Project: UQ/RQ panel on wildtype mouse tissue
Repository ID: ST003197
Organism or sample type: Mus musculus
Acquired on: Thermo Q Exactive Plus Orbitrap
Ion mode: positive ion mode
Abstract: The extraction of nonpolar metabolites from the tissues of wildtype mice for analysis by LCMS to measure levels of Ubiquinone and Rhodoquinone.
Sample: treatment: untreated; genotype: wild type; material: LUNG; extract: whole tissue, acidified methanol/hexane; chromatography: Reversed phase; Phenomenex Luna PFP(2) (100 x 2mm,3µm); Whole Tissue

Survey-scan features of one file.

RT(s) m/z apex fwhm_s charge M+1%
673 785.590 2.4e4 12 - -
673 804.602 3.9e4 2 - -
673 834.490 2.9e4 2 - -
673 808.447 4.2e4 2 - -
673 804.440 3.7e4 2 - -
673 755.556 3.7e4 5 - -
673 788.631 3.2e4 1 - -
673 781.588 3.9e4 2 - -
674 830.461 2.7e4 8 - -
674 724.736 3.5e4 6 1 46
674 808.586 5.1e4 8 - -
675 804.577 3.5e4 4 - -
675 902.592 2.7e4 14 - -
675 680.481 5.7e4 1 1 52
675 685.393 3.7e4 7 1 36
675 729.418 3.2e4 1 - -
675 719.535 2.4e4 1 - -
676 804.439 3.9e4 1 - -
676 840.415 3.1e4 3 - -
676 817.439 2.6e4 3 - -
676 809.459 2.6e4 2 - -
676 834.465 4.1e4 5 - -
676 788.635 3.3e4 2 - -
676 840.440 2.5e4 6 - -
676 781.589 4.1e4 7 - -
676 762.573 5.1e4 6 - -
676 724.261 3.0e4 5 - -
677 788.516 6.1e4 2 - -
677 804.579 2.7e4 4 - -
678 876.573 2.3e4 4 - -
678 797.577 4.0e4 2 - -
678 834.490 3.2e4 1 - -
678 804.466 3.2e4 1 - -
680 804.603 3.7e4 6 - -
680 808.608 4.7e4 1 - -
680 832.467 3.3e4 2 - -
681 788.517 5.7e4 2 - -
681 804.466 3.2e4 2 - -
681 834.465 3.4e4 6 - -
682 840.415 2.7e4 6 - -
683 708.514 3.6e4 10 - -
683 719.553 2.5e4 8 - -
683 763.546 4.6e4 5 - -
683 788.490 6.4e4 4 - -
684 808.583 4.6e4 3 1 39
684 781.593 4.7e4 5 - -
685 788.630 3.1e4 3 - -
686 804.578 3.2e4 2 - -
687 788.488 5.3e4 2 - -
688 804.603 3.2e4 1 - -
689 747.555 6.6e4 3 - -
689 788.514 5.6e4 3 - -
689 834.464 3.4e4 3 - -
689 840.413 2.7e4 3 - -
